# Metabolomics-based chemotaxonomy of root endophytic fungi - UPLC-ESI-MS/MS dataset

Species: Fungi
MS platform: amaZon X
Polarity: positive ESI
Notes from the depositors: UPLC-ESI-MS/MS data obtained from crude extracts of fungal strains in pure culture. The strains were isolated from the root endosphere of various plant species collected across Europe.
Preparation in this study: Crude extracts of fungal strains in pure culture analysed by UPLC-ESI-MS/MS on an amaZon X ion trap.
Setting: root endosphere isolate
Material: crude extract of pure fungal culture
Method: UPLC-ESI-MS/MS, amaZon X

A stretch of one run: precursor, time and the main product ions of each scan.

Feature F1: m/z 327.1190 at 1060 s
186.1933	100
199.0150	28
200.0703	4
229.0230	5
230.1099	15
231.0416	22
246.0125	5
271.0718	4
306.1906	6
311.9279	3
313.1293	7

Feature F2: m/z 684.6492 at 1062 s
268.9087	5
354.9960	21
356.0320	4
358.9453	8
359.9346	4
361.8885	5
374.8650	6
393.4630	4
429.0132	100
429.9677	22
431.0043	9
599.1802	8
599.5084	6
601.4484	4
640.2918	9
665.2927	9
666.2633	5
682.5106	10

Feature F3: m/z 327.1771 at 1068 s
131.1277	9
184.1887	5
186.2134	100
187.2418	10
191.1071	8
198.9821	14
229.0418	5
230.1101	13
231.1263	14
251.1177	4
264.0792	7
271.1392	4
285.1794	4
295.0825	11
298.0756	5
299.1046	5
307.0224	4
324.2110	5

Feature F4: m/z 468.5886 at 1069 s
299.2505	43
300.2027	28
327.1698	44
328.1870	22
335.1288	39
337.1424	73
339.1443	100
341.1627	23
372.1786	21
385.3149	19
391.2336	19
398.2357	25
412.2346	21
419.2244	36
426.8315	20
433.2577	41
439.3451	23
441.2812	20

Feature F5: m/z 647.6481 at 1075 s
235.0335	4
290.9758	9
291.1426	5
329.1424	13
330.1972	3
347.1440	13
348.1270	6
385.1748	39
386.2380	8
403.1845	5
423.1687	3
441.2628	100
442.2668	26
479.1781	4
535.2469	6
536.2138	4
591.3523	51
592.2753	13

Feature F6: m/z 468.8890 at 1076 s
299.2133	55
326.1299	39
335.1520	61
337.1355	100
339.1202	71
341.1761	31
365.1819	34
406.3174	34
412.8583	39
419.2979	58
420.2358	31
427.2498	36
432.2737	39
433.2652	51
433.8694	36
434.2464	39
440.2443	61
467.1832	56

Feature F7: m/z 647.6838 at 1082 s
234.9992	12
273.0490	10
290.9852	6
292.0612	4
311.1418	7
329.1021	15
347.1335	13
367.1231	8
385.1819	32
386.1610	9
423.2773	5
441.2719	100
442.2666	21
443.2013	4
535.2296	6
591.3154	57
592.2650	21
605.2104	4

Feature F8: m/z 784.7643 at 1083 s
318.9286	69
415.2093	44
417.3031	58
487.1755	76
503.2958	62
599.4146	100
682.7094	71
702.2427	41
737.1082	71
739.3273	59
742.3216	58
764.8213	55
765.2091	53
765.6126	63
766.0469	49
766.4971	48
767.4424	71
768.2726	65

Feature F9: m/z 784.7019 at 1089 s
565.2407	29
599.1815	39
599.5198	44
682.6166	39
685.4761	36
698.7092	34
724.4911	31
739.0660	31
750.0859	28
752.6156	25
756.4818	32
763.1780	24
764.8386	29
765.5049	100
766.2696	28
767.4842	47
773.6918	24
775.6469	28

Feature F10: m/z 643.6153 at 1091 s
198.1159	47
214.2092	34
390.9594	51
474.3658	37
523.2722	33
581.2626	69
582.4069	34
603.9912	42
618.8248	33
621.9300	48
623.0225	42
624.7727	33
625.4017	65
626.0775	61
626.3979	100
628.3655	36
638.2299	69
640.3076	35

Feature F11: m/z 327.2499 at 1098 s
131.1389	53
165.9592	18
186.2110	100
188.0842	18
196.2122	13
199.0005	86
229.0392	20
230.0487	16
231.0105	48
245.9592	16
263.2417	16
267.0842	16
295.0514	22
296.0571	17
304.8061	18
310.3117	17
313.1729	40
325.2094	19

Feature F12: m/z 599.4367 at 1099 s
305.1469	41
325.1780	36
381.0532	31
442.2719	37
477.9633	38
499.7724	30
520.1934	38
524.1469	45
525.4906	69
528.8655	34
529.8342	47
538.3785	32
553.9614	34
555.3087	100
557.6169	40
563.1311	59
575.2759	37
593.1780	31

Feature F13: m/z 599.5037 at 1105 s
263.2718	30
331.0860	29
334.1500	34
379.0530	31
388.0551	32
467.1838	30
473.7718	41
487.7717	40
498.2497	27
511.2421	36
521.4907	36
555.2844	100
555.7915	31
558.9594	28
562.4907	27
587.7429	30
588.6142	31
589.2411	75

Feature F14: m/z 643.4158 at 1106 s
428.3981	26
537.2567	32
555.2640	41
578.3344	30
579.5848	35
581.1708	50
581.3854	57
582.2367	42
590.1160	28
597.5027	30
599.3517	100
603.5813	86
623.0857	36
624.0403	33
625.2165	46
627.8547	32
632.9504	41
640.3032	31

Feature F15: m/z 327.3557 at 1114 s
111.1150	9
129.1154	8
137.0219	17
199.1424	70
214.0846	8
215.0217	8
230.0718	29
231.0601	100
253.8329	11
293.1467	10
303.8654	10
307.2166	15
307.9804	6
309.0926	12
313.0377	20
322.9283	10
323.9290	26
324.3649	15

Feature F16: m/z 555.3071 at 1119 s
361.9126	40
362.8596	42
363.8139	42
406.0540	22
455.1913	100
457.2586	24
457.7103	26
458.0736	30
475.8910	25
492.4936	24
496.9567	48
507.9857	22
511.1693	29
513.7133	21
520.3972	29
521.0605	28
537.8771	39
553.2136	27

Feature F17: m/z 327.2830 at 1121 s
123.9909	17
131.0415	31
155.0528	20
158.1467	18
159.0532	19
198.9706	62
209.9595	19
223.9593	22
229.9199	17
230.9229	100
245.9723	27
271.1868	31
280.2721	20
283.2552	19
294.9905	19
305.1155	25
313.0145	33
314.1472	29

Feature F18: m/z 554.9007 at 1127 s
257.1469	32
362.9094	48
435.8383	31
449.2130	54
454.1783	26
455.2757	100
473.3030	28
479.6605	51
493.3029	40
495.3500	48
505.8656	28
506.9876	31
523.1820	31
523.5829	63
528.1468	36
529.1479	52
529.9120	42
542.8342	30

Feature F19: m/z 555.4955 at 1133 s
449.1746	100
455.0812	92
456.1966	57
479.8025	39
491.7710	49
493.1171	71
495.0851	37
496.0952	42
502.5771	52
508.9906	66
511.0664	39
511.5851	71
526.2117	40
528.5898	47
533.9005	42
534.9963	39
535.5226	64
537.3611	50

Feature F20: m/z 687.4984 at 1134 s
376.0369	28
493.2692	39
581.1782	34
595.8638	35
610.0879	38
611.5175	28
622.5860	29
633.0165	53
641.3733	29
643.3567	46
644.0894	28
644.2885	45
644.9694	26
649.5553	24
655.6155	31
657.9404	43
669.4029	100
672.1786	34

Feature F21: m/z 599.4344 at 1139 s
259.9908	40
469.8544	43
474.0240	48
487.3348	46
495.7405	66
503.2874	100
508.0218	66
532.4280	47
537.2578	59
555.0543	44
555.2663	82
570.3180	58
575.4286	39
577.1487	43
580.4916	42
581.0775	38
588.8687	41
597.7406	48

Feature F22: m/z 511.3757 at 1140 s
321.0530	50
374.8343	39
411.2413	40
428.7093	47
430.9668	39
432.9593	36
435.1571	100
437.2580	36
438.6707	55
449.2163	42
452.9674	43
466.5643	43
474.1799	35
483.3740	61
487.0231	53
487.7188	51
492.8894	40
501.0012	36

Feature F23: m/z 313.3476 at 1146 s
101.0846	69
109.0885	91
109.9290	82
117.0218	30
131.0840	47
137.1153	70
150.0217	40
151.0834	34
177.1155	33
203.9280	100
213.0521	17
217.1468	63
220.0843	35
237.0841	39
254.2397	28
257.1779	32
267.0786	13
285.8955	17

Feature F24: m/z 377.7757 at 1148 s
107.1461	32
145.1861	44
157.1530	32
159.0670	79
171.0724	61
172.1278	59
197.0627	87
199.2402	35
225.0495	32
247.0217	37
251.0945	100
253.0748	83
255.1781	39
278.9280	49
295.1156	90
295.2604	45
297.1156	41
359.3979	61

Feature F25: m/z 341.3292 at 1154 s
109.1242	57
128.0843	21
135.1467	13
137.0407	52
151.0533	17
159.0845	49
178.1147	22
178.9610	14
190.9907	32
227.1469	53
247.1147	19
248.1153	16
265.1205	64
266.7718	50
271.3034	20
285.3040	100
313.0839	15
330.3995	27

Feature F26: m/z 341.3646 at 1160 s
108.0820	43
109.1412	8
112.0792	67
121.1432	37
137.1375	81
139.0815	64
159.0533	26
165.1128	11
177.1472	19
184.9902	17
234.0199	17
243.2361	8
269.2082	10
296.0532	100
297.8658	35
314.1154	54
325.7405	10
329.9283	18

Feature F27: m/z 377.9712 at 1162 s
133.0228	6
144.9583	7
156.9592	16
159.0597	42
181.9904	14
195.0216	21
199.0841	19
239.1465	8
249.0845	12
251.0884	100
274.0844	25
293.2717	41
295.2104	31
349.4309	8
351.3656	36
358.8663	13
359.1206	16
361.2370	8
